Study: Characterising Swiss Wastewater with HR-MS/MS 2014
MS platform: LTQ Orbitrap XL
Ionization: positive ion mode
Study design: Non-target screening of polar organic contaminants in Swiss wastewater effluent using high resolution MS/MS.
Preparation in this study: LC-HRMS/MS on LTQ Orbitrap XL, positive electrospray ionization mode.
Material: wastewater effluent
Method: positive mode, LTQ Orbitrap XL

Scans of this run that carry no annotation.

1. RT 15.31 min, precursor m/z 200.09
1. x=73.9966 y=13
2. x=87.9432 y=81
3. x=101.9412 y=100
4. x=116.0630 y=15
5. x=125.9375 y=21
6. x=129.9637 y=16
7. x=158.1342 y=10
8. x=167.8952 y=13
9. x=171.9004 y=53
10. x=181.9951 y=23

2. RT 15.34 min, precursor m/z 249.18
1. x=132.9913 y=6
2. x=189.1161 y=14
3. x=191.0756 y=6
4. x=193.0398 y=12
5. x=203.0136 y=11
6. x=204.9427 y=19
7. x=207.0774 y=12
8. x=216.7905 y=8
9. x=221.0794 y=11
10. x=231.0622 y=100

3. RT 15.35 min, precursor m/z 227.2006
1. x=157.0052 y=21
2. x=158.9256 y=11
3. x=169.9496 y=100
4. x=171.0784 y=9
5. x=180.8963 y=6
6. x=184.9738 y=5
7. x=194.8186 y=10
8. x=195.9139 y=56
9. x=208.9908 y=58
10. x=209.8511 y=5

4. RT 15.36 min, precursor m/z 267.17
1. x=154.8123 y=34
2. x=160.9184 y=14
3. x=182.1336 y=15
4. x=211.0556 y=48
5. x=221.9620 y=18
6. x=224.8705 y=21
7. x=235.1449 y=26
8. x=249.0691 y=100
9. x=250.9873 y=26
10. x=251.8708 y=23

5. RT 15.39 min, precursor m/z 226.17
1. x=90.9566 y=6
2. x=141.8829 y=18
3. x=169.9921 y=100
4. x=179.8006 y=7
5. x=180.9818 y=6
6. x=183.9787 y=89
7. x=190.1813 y=6
8. x=194.0241 y=8
9. x=208.0093 y=11
10. x=208.8074 y=20

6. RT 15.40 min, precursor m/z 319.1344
1. x=183.0918 y=23
2. x=235.2323 y=22
3. x=257.0101 y=19
4. x=259.7481 y=28
5. x=260.2983 y=18
6. x=273.9486 y=54
7. x=278.1855 y=21
8. x=283.8976 y=26
9. x=302.0968 y=100
10. x=303.0210 y=39

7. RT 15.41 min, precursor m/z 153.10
1. x=89.0092 y=7
2. x=94.9523 y=17
3. x=106.9785 y=11
4. x=108.9356 y=22
5. x=111.0360 y=6
6. x=120.9180 y=100
7. x=125.0028 y=35
8. x=134.9818 y=51
9. x=135.9833 y=21
10. x=138.9388 y=14

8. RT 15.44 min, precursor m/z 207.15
1. x=88.8852 y=38
2. x=132.9586 y=72
3. x=144.9510 y=43
4. x=149.1100 y=17
5. x=151.0534 y=100
6. x=161.0126 y=16
7. x=164.9877 y=35
8. x=174.8203 y=33
9. x=188.8992 y=82
10. x=190.8195 y=14

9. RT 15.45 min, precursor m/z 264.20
1. x=176.1039 y=24
2. x=189.1953 y=13
3. x=191.0567 y=34
4. x=207.9176 y=28
5. x=218.1152 y=12
6. x=219.0250 y=54
7. x=222.0439 y=100
8. x=246.1360 y=100
9. x=246.9913 y=66
10. x=248.8340 y=96

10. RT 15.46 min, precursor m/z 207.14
1. x=88.9004 y=46
2. x=128.9928 y=11
3. x=132.9440 y=82
4. x=145.0426 y=41
5. x=150.9374 y=100
6. x=160.8684 y=15
7. x=165.0047 y=18
8. x=174.8567 y=29
9. x=179.0824 y=12
10. x=189.0013 y=69

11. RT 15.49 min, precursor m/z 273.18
1. x=120.8492 y=5
2. x=148.8970 y=4
3. x=198.9694 y=19
4. x=213.0677 y=5
5. x=215.0664 y=4
6. x=217.0832 y=7
7. x=227.0454 y=51
8. x=240.9351 y=22
9. x=245.0037 y=9
10. x=255.0348 y=100

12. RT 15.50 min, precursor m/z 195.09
1. x=88.9719 y=14
2. x=106.8975 y=7
3. x=132.9666 y=28
4. x=134.9865 y=8
5. x=137.8933 y=56
6. x=148.9381 y=30
7. x=151.0204 y=8
8. x=152.9429 y=10
9. x=162.7982 y=67
10. x=177.0353 y=100

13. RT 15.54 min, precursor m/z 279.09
1. x=148.8838 y=100
2. x=200.9482 y=72
3. x=203.8582 y=3
4. x=222.9614 y=9
5. x=233.0967 y=3
6. x=246.9339 y=35
7. x=261.0577 y=20
8. x=262.0804 y=3

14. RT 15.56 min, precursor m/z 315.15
1. x=154.0872 y=42
2. x=169.9282 y=100
3. x=170.9029 y=21
4. x=174.8212 y=36
5. x=245.1892 y=29
6. x=265.1956 y=14
7. x=268.9626 y=87
8. x=283.0012 y=48
9. x=297.0874 y=81
10. x=297.9141 y=18

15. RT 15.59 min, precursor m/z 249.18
1. x=172.9003 y=5
2. x=174.9847 y=6
3. x=186.9211 y=4
4. x=188.9497 y=8
5. x=191.0212 y=8
6. x=193.0198 y=10
7. x=203.0195 y=7
8. x=204.9275 y=10
9. x=217.0173 y=9
10. x=230.9688 y=100

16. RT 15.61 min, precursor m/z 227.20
1. x=168.0486 y=3
2. x=169.9705 y=100
3. x=170.9318 y=7
4. x=184.0145 y=5
5. x=184.8945 y=9
6. x=190.8225 y=7
7. x=194.9197 y=6
8. x=195.9431 y=74
9. x=199.0854 y=5
10. x=208.9483 y=34

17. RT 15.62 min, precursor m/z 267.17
1. x=98.9918 y=15
2. x=154.8605 y=38
3. x=181.8021 y=19
4. x=193.0458 y=12
5. x=209.0523 y=16
6. x=210.9118 y=43
7. x=222.9604 y=12
8. x=225.2228 y=21
9. x=249.0255 y=100
10. x=250.9770 y=32

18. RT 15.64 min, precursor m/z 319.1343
1. x=119.0467 y=18
2. x=180.0070 y=19
3. x=252.9102 y=16
4. x=257.0076 y=14
5. x=274.0426 y=38
6. x=283.9882 y=22
7. x=288.3360 y=18
8. x=302.2098 y=100
9. x=302.8880 y=50
10. x=311.0791 y=12

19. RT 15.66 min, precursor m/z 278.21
1. x=200.9142 y=33
2. x=209.9613 y=8
3. x=236.1815 y=6
4. x=260.1248 y=32
5. x=261.0435 y=100

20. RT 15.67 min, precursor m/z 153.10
1. x=92.9336 y=8
2. x=95.0192 y=23
3. x=107.0058 y=7
4. x=108.1146 y=6
5. x=108.9614 y=35
6. x=111.0826 y=6
7. x=120.8489 y=100
8. x=135.0268 y=39
9. x=135.8783 y=58
10. x=138.9509 y=4

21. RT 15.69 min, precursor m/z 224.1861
1. x=141.9809 y=7
2. x=169.8905 y=100
3. x=182.9665 y=8
4. x=184.0401 y=60
5. x=190.1228 y=7
6. x=208.0060 y=16
7. x=208.9624 y=4
8. x=209.9485 y=7
9. x=211.1135 y=9

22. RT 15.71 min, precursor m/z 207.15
1. x=71.9854 y=14
2. x=88.9314 y=40
3. x=132.9109 y=56
4. x=144.9764 y=40
5. x=150.9769 y=100
6. x=160.9983 y=9
7. x=164.8978 y=21
8. x=175.0014 y=19
9. x=188.9962 y=45
10. x=190.9694 y=12

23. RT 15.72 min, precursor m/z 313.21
1. x=148.9902 y=11
2. x=169.0006 y=14
3. x=204.7711 y=25
4. x=224.0201 y=11
5. x=224.9807 y=12
6. x=266.9084 y=21
7. x=271.1678 y=17
8. x=281.2014 y=25
9. x=295.1021 y=100
10. x=296.1558 y=16

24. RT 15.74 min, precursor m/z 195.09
1. x=88.9472 y=34
2. x=96.8880 y=12
3. x=127.1366 y=6
4. x=132.9962 y=16
5. x=135.0567 y=16
6. x=137.8707 y=64
7. x=149.0028 y=19
8. x=158.9779 y=6
9. x=162.8570 y=100
10. x=176.9432 y=70

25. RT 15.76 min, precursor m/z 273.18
1. x=142.9041 y=4
2. x=163.0960 y=4
3. x=173.0336 y=4
4. x=184.9022 y=13
5. x=199.1081 y=44
6. x=216.8804 y=13
7. x=227.0465 y=11
8. x=240.9981 y=100
9. x=255.0099 y=69
10. x=259.1496 y=4

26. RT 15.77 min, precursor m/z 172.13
1. x=71.9978 y=7
2. x=90.0105 y=21
3. x=126.0997 y=13
4. x=127.9337 y=13
5. x=153.9679 y=50
6. x=154.9059 y=100

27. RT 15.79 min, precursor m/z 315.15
1. x=154.0077 y=59
2. x=169.9611 y=61
3. x=174.9893 y=16
4. x=186.9866 y=13
5. x=202.9861 y=18
6. x=225.0423 y=19
7. x=269.1510 y=100
8. x=282.9820 y=33
9. x=286.8130 y=16
10. x=297.0305 y=72

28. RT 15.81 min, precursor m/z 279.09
1. x=148.8317 y=70
2. x=200.8776 y=65
3. x=204.8013 y=100
4. x=223.0284 y=8
5. x=246.8761 y=32
6. x=261.0901 y=14

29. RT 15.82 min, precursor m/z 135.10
1. x=89.9233 y=12
2. x=92.9082 y=5
3. x=102.8696 y=100
4. x=107.0181 y=15

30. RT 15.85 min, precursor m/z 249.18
1. x=173.0812 y=5
2. x=188.9526 y=15
3. x=191.1310 y=7
4. x=192.9344 y=7
5. x=203.0535 y=10
6. x=204.9587 y=7
7. x=206.9997 y=10
8. x=213.0664 y=7
9. x=216.8585 y=8
10. x=230.9751 y=100

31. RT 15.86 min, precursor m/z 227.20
1. x=158.8225 y=38
2. x=169.8895 y=100
3. x=170.8699 y=14
4. x=183.9660 y=7
5. x=185.0097 y=12
6. x=190.9933 y=9
7. x=195.0616 y=24
8. x=195.9236 y=97
9. x=198.9582 y=9
10. x=208.9353 y=74

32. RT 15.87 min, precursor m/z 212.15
1. x=71.9239 y=6
2. x=125.9412 y=7
3. x=141.9948 y=7
4. x=163.1795 y=18
5. x=166.0710 y=16
6. x=168.0136 y=5
7. x=169.8929 y=100
8. x=184.0010 y=8
9. x=194.0373 y=43
10. x=195.0191 y=11

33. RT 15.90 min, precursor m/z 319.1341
1. x=183.9438 y=30
2. x=227.0958 y=23
3. x=248.2623 y=41
4. x=256.2511 y=36
5. x=261.9559 y=31
6. x=274.0706 y=57
7. x=287.9455 y=67
8. x=302.1035 y=100
9. x=302.9867 y=35
10. x=305.0972 y=23

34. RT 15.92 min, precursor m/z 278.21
1. x=191.0683 y=18
2. x=200.9846 y=100
3. x=208.0352 y=7
4. x=209.9150 y=33
5. x=232.1202 y=6
6. x=236.1512 y=9
7. x=249.1267 y=7
8. x=249.9439 y=12
9. x=260.0531 y=29
10. x=261.0071 y=64

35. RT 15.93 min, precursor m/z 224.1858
1. x=141.9710 y=12
2. x=148.0294 y=4
3. x=156.0510 y=3
4. x=169.9458 y=73
5. x=180.0984 y=7
6. x=183.9360 y=100
7. x=191.0858 y=7
8. x=193.8875 y=6
9. x=208.0559 y=19
10. x=209.0943 y=10

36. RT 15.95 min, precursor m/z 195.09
1. x=88.8803 y=18
2. x=96.9585 y=7
3. x=132.9672 y=15
4. x=135.0795 y=6
5. x=137.8427 y=25
6. x=148.8791 y=4
7. x=151.0336 y=9
8. x=162.8230 y=100
9. x=164.9942 y=5
10. x=176.9650 y=57

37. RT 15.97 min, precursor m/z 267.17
1. x=98.9662 y=8
2. x=210.8459 y=27
3. x=220.7914 y=6
4. x=223.1445 y=6
5. x=224.9946 y=12
6. x=230.9734 y=8
7. x=237.1112 y=4
8. x=249.1203 y=38
9. x=250.8428 y=100
10. x=252.0673 y=8

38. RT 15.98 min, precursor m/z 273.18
1. x=130.9173 y=3
2. x=147.0369 y=4
3. x=160.9878 y=4
4. x=185.0984 y=8
5. x=199.0126 y=15
6. x=217.0045 y=3
7. x=226.8329 y=11
8. x=241.0571 y=19
9. x=255.0015 y=100
10. x=259.0060 y=7

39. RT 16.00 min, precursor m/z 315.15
1. x=153.9166 y=24
2. x=169.8823 y=34
3. x=186.8653 y=8
4. x=224.9637 y=10
5. x=269.0101 y=100
6. x=272.2938 y=6
7. x=278.9961 y=13
8. x=283.0600 y=21
9. x=286.9470 y=9
10. x=296.9598 y=43

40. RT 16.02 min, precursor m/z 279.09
1. x=148.8582 y=81
2. x=166.9305 y=5
3. x=185.9766 y=4
4. x=200.8645 y=100
5. x=203.9514 y=5
6. x=222.8978 y=6
7. x=232.9711 y=5
8. x=243.0624 y=3
9. x=246.9301 y=39
10. x=261.1883 y=20

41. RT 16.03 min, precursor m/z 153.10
1. x=83.9982 y=11
2. x=106.9729 y=7
3. x=108.9870 y=8
4. x=120.8487 y=100
5. x=124.9342 y=14
6. x=135.0708 y=33
7. x=138.8992 y=12

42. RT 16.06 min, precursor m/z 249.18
1. x=175.0612 y=4
2. x=189.1276 y=11
3. x=190.9401 y=4
4. x=192.8168 y=4
5. x=203.2386 y=3
6. x=205.0023 y=16
7. x=207.0203 y=5
8. x=216.8727 y=9
9. x=220.9110 y=5
10. x=231.0708 y=100

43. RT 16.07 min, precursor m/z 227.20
1. x=158.8848 y=43
2. x=169.9017 y=100
3. x=170.9805 y=20
4. x=184.0432 y=10
5. x=184.9988 y=9
6. x=190.9595 y=8
7. x=194.8750 y=21
8. x=195.8768 y=87
9. x=209.0163 y=56
10. x=210.0455 y=6

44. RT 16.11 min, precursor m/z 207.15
1. x=71.9324 y=14
2. x=88.9804 y=26
3. x=132.9062 y=53
4. x=144.9391 y=30
5. x=147.0081 y=9
6. x=150.9677 y=100
7. x=164.9629 y=18
8. x=174.8326 y=27
9. x=188.9828 y=38
10. x=190.9005 y=40

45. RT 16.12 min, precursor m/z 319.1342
1. x=166.0341 y=26
2. x=202.0732 y=26
3. x=205.9695 y=22
4. x=256.1000 y=67
5. x=274.3259 y=69
6. x=275.1549 y=34
7. x=285.1270 y=64
8. x=288.0902 y=57
9. x=301.8674 y=93
10. x=302.8293 y=100

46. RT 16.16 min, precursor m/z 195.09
1. x=89.0190 y=6
2. x=106.8959 y=6
3. x=132.9979 y=8
4. x=134.9952 y=6
5. x=137.9761 y=23
6. x=149.0555 y=8
7. x=152.9308 y=5
8. x=162.8055 y=100
9. x=166.8982 y=5
10. x=176.9857 y=39

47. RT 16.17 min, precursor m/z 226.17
1. x=141.8994 y=17
2. x=167.1672 y=6
3. x=169.9440 y=100
4. x=184.1400 y=79
5. x=193.9822 y=9
6. x=198.0332 y=8
7. x=208.0713 y=17
8. x=209.1211 y=34
9. x=209.7923 y=7
10. x=210.9524 y=6

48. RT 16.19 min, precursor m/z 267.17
1. x=154.8766 y=6
2. x=211.0497 y=17
3. x=220.9821 y=10
4. x=224.9964 y=8
5. x=230.9220 y=5
6. x=235.0659 y=14
7. x=249.0409 y=33
8. x=249.9642 y=6
9. x=250.9120 y=100
10. x=251.9023 y=11

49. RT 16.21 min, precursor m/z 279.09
1. x=148.9016 y=68
2. x=200.9515 y=100
3. x=218.9097 y=5
4. x=223.0286 y=8
5. x=233.0981 y=4
6. x=237.1407 y=4
7. x=246.9649 y=36
8. x=261.0191 y=13

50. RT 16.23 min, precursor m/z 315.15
1. x=154.0606 y=39
2. x=160.9638 y=42
3. x=169.8491 y=100
4. x=255.1522 y=15
5. x=269.0683 y=45
6. x=273.1293 y=9
7. x=278.9897 y=23
8. x=282.9676 y=37
9. x=287.0757 y=11
10. x=296.9828 y=88

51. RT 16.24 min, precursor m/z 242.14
1. x=157.9953 y=14
2. x=163.0705 y=9
3. x=185.9296 y=100
4. x=198.0723 y=22
5. x=199.9385 y=54
6. x=205.8482 y=9
7. x=209.9603 y=11
8. x=212.0165 y=13
9. x=223.9924 y=79
10. x=225.0638 y=28

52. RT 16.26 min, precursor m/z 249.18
1. x=174.9628 y=5
2. x=189.1421 y=13
3. x=191.0308 y=6
4. x=193.0657 y=7
5. x=202.9824 y=11
6. x=205.0540 y=7
7. x=206.8859 y=4
8. x=216.8986 y=12
9. x=231.0095 y=100
10. x=231.9261 y=4

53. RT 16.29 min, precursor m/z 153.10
1. x=83.0353 y=9
2. x=83.9551 y=12
3. x=94.9593 y=16
4. x=97.0410 y=10
5. x=104.9167 y=6
6. x=106.8918 y=11
7. x=110.8647 y=11
8. x=125.1293 y=49
9. x=135.0514 y=100
10. x=135.8459 y=33

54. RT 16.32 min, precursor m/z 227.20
1. x=90.8765 y=5
2. x=126.9368 y=4
3. x=169.9694 y=100
4. x=171.0892 y=12
5. x=184.0687 y=10
6. x=185.0725 y=18
7. x=195.0596 y=16
8. x=196.0522 y=47
9. x=208.9932 y=60
10. x=211.0229 y=6

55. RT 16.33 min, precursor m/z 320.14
1. x=180.1880 y=14
2. x=192.0385 y=8
3. x=257.8891 y=16
4. x=270.0897 y=8
5. x=274.0325 y=33
6. x=275.0429 y=39
7. x=284.0930 y=9
8. x=288.1416 y=16
9. x=302.1262 y=100
10. x=303.0573 y=22

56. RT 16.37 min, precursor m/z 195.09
1. x=88.8858 y=14
2. x=107.0214 y=5
3. x=133.0216 y=12
4. x=135.1040 y=4
5. x=138.0256 y=28
6. x=148.8632 y=8
7. x=151.0346 y=10
8. x=162.8035 y=100
9. x=167.0479 y=5
10. x=176.9530 y=49

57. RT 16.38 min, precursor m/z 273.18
1. x=123.1501 y=3
2. x=131.0168 y=4
3. x=149.1295 y=4
4. x=204.8305 y=11
5. x=216.9762 y=5
6. x=227.2820 y=8
7. x=229.0553 y=6
8. x=241.0316 y=28
9. x=243.0489 y=6
10. x=255.0174 y=100

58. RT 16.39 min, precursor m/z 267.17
1. x=154.9872 y=22
2. x=208.9988 y=9
3. x=211.0463 y=54
4. x=221.0010 y=16
5. x=225.0641 y=12
6. x=231.1497 y=21
7. x=234.9824 y=16
8. x=249.0644 y=82
9. x=250.1936 y=14
10. x=250.7958 y=100

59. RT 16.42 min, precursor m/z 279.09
1. x=148.8161 y=76
2. x=200.9179 y=100
3. x=219.1006 y=4
4. x=223.0070 y=11
5. x=233.0826 y=4
6. x=243.2317 y=4
7. x=247.0386 y=30
8. x=261.0052 y=13

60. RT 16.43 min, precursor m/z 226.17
1. x=142.0555 y=10
2. x=163.9714 y=4
3. x=169.9919 y=100
4. x=180.0150 y=10
5. x=180.9617 y=4
6. x=183.9664 y=58
7. x=194.1916 y=10
8. x=207.9979 y=15
9. x=209.0070 y=11
10. x=209.8936 y=9
